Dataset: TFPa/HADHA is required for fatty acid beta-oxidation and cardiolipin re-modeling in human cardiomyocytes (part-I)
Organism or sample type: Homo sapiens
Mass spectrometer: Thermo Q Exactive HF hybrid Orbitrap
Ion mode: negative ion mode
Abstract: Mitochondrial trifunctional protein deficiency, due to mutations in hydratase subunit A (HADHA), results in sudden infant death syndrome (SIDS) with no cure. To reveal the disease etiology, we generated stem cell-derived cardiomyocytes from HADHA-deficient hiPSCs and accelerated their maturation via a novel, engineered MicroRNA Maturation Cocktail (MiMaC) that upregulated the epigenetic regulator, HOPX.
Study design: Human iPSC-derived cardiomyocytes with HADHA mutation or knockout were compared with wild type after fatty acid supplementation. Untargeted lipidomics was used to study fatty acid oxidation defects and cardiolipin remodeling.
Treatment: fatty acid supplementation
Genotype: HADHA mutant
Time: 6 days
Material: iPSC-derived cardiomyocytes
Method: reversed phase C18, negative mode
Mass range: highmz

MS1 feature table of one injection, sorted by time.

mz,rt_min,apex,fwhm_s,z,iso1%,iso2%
1890.3773,4.73,1.6e4,2,1,169,-
1587.1125,4.74,4.3e4,3,1,117,105
1551.5821,4.74,3.3e4,2,2,199,-
1563.5972,4.74,2.1e4,2,1,127,-
1717.0416,4.74,1.9e4,3,-,-,-
1980.8420,4.74,1.5e4,2,1,98,69
1692.0369,4.74,4.0e4,4,1,89,-
1514.0404,4.74,3.9e4,4,1,72,-
1415.8267,4.74,2.4e4,2,1,63,-
1499.1197,4.74,2.2e4,1,1,139,-
1539.6118,4.74,2.1e4,2,-,-,-
1518.6147,4.74,1.6e4,1,-,-,-
1569.1672,4.74,1.6e4,1,-,-,-
1981.3396,4.74,1.6e4,1,1,85,81
1575.1188,4.75,1.8e4,2,-,-,-
1610.1025,4.75,5.2e4,3,1,87,57
1525.1142,4.75,1.9e4,2,-,-,-
1716.0384,4.75,1.7e4,5,-,-,-
1562.1185,4.75,2.4e4,2,-,-,-
1666.1124,4.75,3.7e4,3,1,108,61
1598.1336,4.75,2.4e4,5,-,-,-
1694.0413,4.75,2.4e4,4,1,52,40
1482.0796,4.76,4.1e4,3,1,90,50
1718.0492,4.76,1.5e4,3,-,-,-
1496.0901,4.76,8.7e4,2,1,89,-
1474.0508,4.76,1.8e4,1,-,-,-
1579.0932,4.76,2.3e4,5,-,-,-
1575.1025,4.76,1.7e4,2,-,-,-
1505.1367,4.77,1.8e4,2,1,71,-
1519.1565,4.77,1.8e4,3,1,108,-
1609.1253,4.77,1.8e4,1,-,-,-
1498.0781,4.77,6.3e4,3,1,92,71
1745.0633,4.77,2.4e4,2,1,117,-
1719.1514,4.77,7.4e4,2,-,-,-
1616.1544,4.77,7.3e4,3,1,98,48
1650.0827,4.77,4.9e4,3,-,-,-
1663.1327,4.77,3.4e4,2,1,116,65
1379.9936,4.77,2.5e4,23,-,-,-
1606.1267,4.77,2.4e4,4,-,-,-
1580.1247,4.77,2.1e4,2,1,75,-
1379.0134,4.77,1.6e4,2,-,-,-
1341.8028,4.78,1.6e4,3,-,-,-
1991.3425,4.78,1.8e4,3,-,-,-
1723.0969,4.79,9.1e4,2,1,97,-
1720.1536,4.79,6.8e4,2,1,56,27
1769.0976,4.79,3.1e4,3,1,121,88
1673.0560,4.79,3.0e4,3,1,127,-
1576.0705,4.79,2.7e4,2,-,-,-
1653.1156,4.79,1.1e5,2,1,85,-
1687.1013,4.79,8.9e4,2,1,160,-
1675.0978,4.79,7.6e4,3,1,97,100
1590.1097,4.79,5.9e4,2,1,94,-
1824.1351,4.79,4.4e4,2,1,103,64
1618.1646,4.79,4.3e4,2,-,-,-
1880.1191,4.79,4.3e4,2,1,114,69
1604.1189,4.79,4.3e4,8,1,68,-
1699.0931,4.79,3.9e4,2,1,91,-
1783.1211,4.79,3.4e4,2,1,99,62
1586.0519,4.79,3.3e4,3,1,82,-
1657.0641,4.79,3.0e4,3,1,111,-
1698.1490,4.79,2.4e4,2,-,-,-
1557.1315,4.79,2.1e4,3,-,-,-
1629.0913,4.79,2.1e4,1,-,-,-
1874.1062,4.79,2.0e4,2,1,109,-
1706.1129,4.79,1.9e4,3,-,-,-
1814.0927,4.79,1.8e4,3,1,93,61
1775.8420,4.79,1.7e4,1,-,-,-
1405.0281,4.79,1.7e4,3,1,90,-
1494.0504,4.79,8.6e4,3,1,90,-
1716.1543,4.79,4.6e4,2,1,89,49
1535.0399,4.79,4.1e4,2,1,151,-
1776.4270,4.79,2.8e4,1,1,130,85
1748.0955,4.79,2.7e4,3,1,130,-
1560.0427,4.79,2.3e4,1,1,86,-
1992.3482,4.79,2.2e4,2,1,58,-
1619.3614,4.79,1.7e4,2,1,94,-
1279.9969,4.79,1.6e4,12,-,-,-
1601.0611,4.80,2.7e4,2,1,123,52
1213.7576,4.80,2.2e4,1,1,72,32
1631.0477,4.80,1.1e5,2,1,91,51
1635.0816,4.80,1.0e5,2,1,100,59
1662.1072,4.80,2.0e4,3,-,-,-
1876.1070,4.80,1.5e4,2,1,64,-
1534.0348,4.80,3.7e4,2,-,-,-
1592.1549,4.81,8.9e4,2,1,80,-
1442.0004,4.81,5.1e4,3,1,75,-
1444.0260,4.81,2.8e4,4,-,-,-
1737.1179,4.82,4.1e4,2,1,129,65
1584.0407,4.82,3.3e4,3,1,97,-
1695.1426,4.82,1.1e5,4,1,107,55
1254.7659,4.82,2.3e4,2,1,95,41
1425.0804,4.82,2.2e4,3,1,73,39
1767.1085,4.82,1.6e4,4,1,65,-
1496.1488,4.83,3.1e4,4,1,40,-
1227.7501,4.83,2.3e4,3,-,-,-
1531.1446,4.84,3.6e4,2,-,-,-
1600.0963,4.84,7.0e4,1,1,72,-
1228.7524,4.84,1.7e4,3,-,-,-
1627.1401,4.84,7.2e4,4,-,-,-
1612.1393,4.84,7.0e4,4,-,-,-
1548.0748,4.84,6.1e4,3,1,84,52
1532.1561,4.84,5.2e4,3,1,50,-
1495.1441,4.84,3.5e4,4,-,-,-
1632.1599,4.84,2.2e4,3,1,90,-
1621.8823,4.84,2.0e4,2,2,104,-
1468.0178,4.85,3.1e4,4,1,101,-
1981.8974,4.86,4.1e4,2,2,217,-
1477.0255,4.86,1.8e4,3,-,-,-
1561.1215,4.86,8.9e4,5,-,-,-
1655.1319,4.86,6.2e4,7,-,-,-
1640.1087,4.86,5.9e4,5,-,-,-
1456.0484,4.86,4.2e4,5,1,46,-
1577.1128,4.86,3.5e4,3,-,-,-
1943.8932,4.86,2.8e4,2,2,142,-
1968.8910,4.86,2.4e4,3,2,191,-
1543.1480,4.86,2.1e4,3,-,-,-
1956.3888,4.86,2.0e4,1,2,221,-
1657.1302,4.86,1.9e4,3,-,-,-
1451.0947,4.86,1.9e4,3,-,-,-
1931.3927,4.86,1.7e4,2,2,163,-
1637.1468,4.87,4.9e4,3,1,32,-
1732.1425,4.87,2.5e4,6,-,-,-
1536.0341,4.87,1.7e4,2,1,116,73
1420.0552,4.87,1.6e4,4,1,79,-
1566.0639,4.87,1.7e4,2,1,67,-
1540.1447,4.88,2.6e4,3,1,102,35
1907.3815,4.88,1.6e4,3,2,122,-
1545.0863,4.88,9.2e4,3,-,-,-
1592.0871,4.88,5.0e4,3,1,80,-
1716.1406,4.88,4.0e4,2,1,88,45
1730.1531,4.88,3.6e4,3,1,85,-
1510.1003,4.89,4.6e4,3,1,41,27
1470.0407,4.89,1.9e4,4,1,89,47
1446.0756,4.89,1.1e5,3,1,89,43
1602.1270,4.89,7.5e4,3,1,59,42
1494.0308,4.89,7.4e4,3,1,87,-
1680.1381,4.89,6.2e4,3,1,83,43
1666.1247,4.89,5.9e4,3,1,88,83
1587.1175,4.89,5.8e4,2,-,-,-
1652.1431,4.89,5.0e4,3,-,-,-
1678.1266,4.89,4.5e4,3,1,70,-
1703.1294,4.89,4.2e4,3,-,-,-
1653.1142,4.89,4.1e4,3,-,-,-
1588.0940,4.89,2.5e4,3,-,-,-
1590.0857,4.89,2.4e4,3,-,-,-
1729.1384,4.89,2.1e4,3,-,-,-
1757.1733,4.89,1.9e4,2,1,82,-
1405.0250,4.89,1.9e4,3,1,59,36
1490.1257,4.89,1.6e4,2,1,88,-
1972.4082,4.89,3.8e4,3,1,39,-
1742.1546,4.89,2.6e4,2,1,115,-
1538.1289,4.89,2.3e4,3,1,46,-
1997.4189,4.89,2.1e4,2,1,40,-
1754.1503,4.89,1.9e4,2,1,64,-
1997.9193,4.89,1.5e4,2,1,24,-
1971.9052,4.90,4.5e4,5,1,53,-
1616.0954,4.90,3.8e4,4,1,102,-
1756.1660,4.90,2.1e4,2,-,-,-
1527.0779,4.90,1.5e4,3,-,-,-
1693.1453,4.91,7.2e4,3,1,54,-
1707.1598,4.91,7.0e4,3,1,59,27
1631.1326,4.91,4.6e4,4,1,55,39
1985.4175,4.91,3.1e4,2,1,35,-
1516.1465,4.91,2.1e4,2,1,78,-
1908.3862,4.91,2.0e4,4,-,-,-
1946.3963,4.91,5.4e4,5,1,96,-
1984.9163,4.91,3.4e4,4,1,60,-
1607.1442,4.91,1.5e4,3,-,-,-
1960.4083,4.92,6.5e4,3,-,-,-
1583.1760,4.92,1.8e4,2,-,-,-
1946.9012,4.92,6.0e4,4,-,-,-
1282.0092,4.92,1.8e4,1,1,60,-
1700.1877,4.92,1.7e4,2,1,106,69
1642.1240,4.93,1.1e5,4,1,101,53
1959.9086,4.93,9.2e4,3,1,52,12
1959.4057,4.93,8.2e4,3,-,-,-
1961.4136,4.93,3.2e4,2,1,20,-
1920.8919,4.93,3.2e4,3,2,238,-
1432.0440,4.93,2.7e4,4,-,-,-
1733.1298,4.93,2.0e4,3,1,55,-
1533.1635,4.93,1.1e5,2,-,-,-
1933.8980,4.93,1.1e5,3,2,207,-
1947.9037,4.93,5.3e4,4,-,-,-
1553.0948,4.93,4.6e4,4,-,-,-
1519.1512,4.93,3.5e4,3,-,-,-
1936.9099,4.93,3.0e4,2,1,30,33
1575.3838,4.93,2.3e4,2,1,50,-
1914.4093,4.93,2.0e4,3,1,52,-
1653.1681,4.93,1.9e4,3,-,-,-
1573.8933,4.93,1.9e4,2,2,144,-
1638.1578,4.93,1.8e4,5,-,-,-
1430.0340,4.93,1.7e4,3,-,-,-
1914.9056,4.94,1.6e4,2,1,52,-
1936.4046,4.94,6.7e4,3,-,-,-
1652.1778,4.94,5.2e4,3,-,-,-
1431.0423,4.94,3.7e4,4,-,-,-
1429.0245,4.94,2.2e4,4,-,-,-
1530.6089,4.94,1.9e4,2,1,77,-
1888.4003,4.94,1.6e4,1,2,207,-
1285.0301,4.95,8.8e4,2,1,73,37
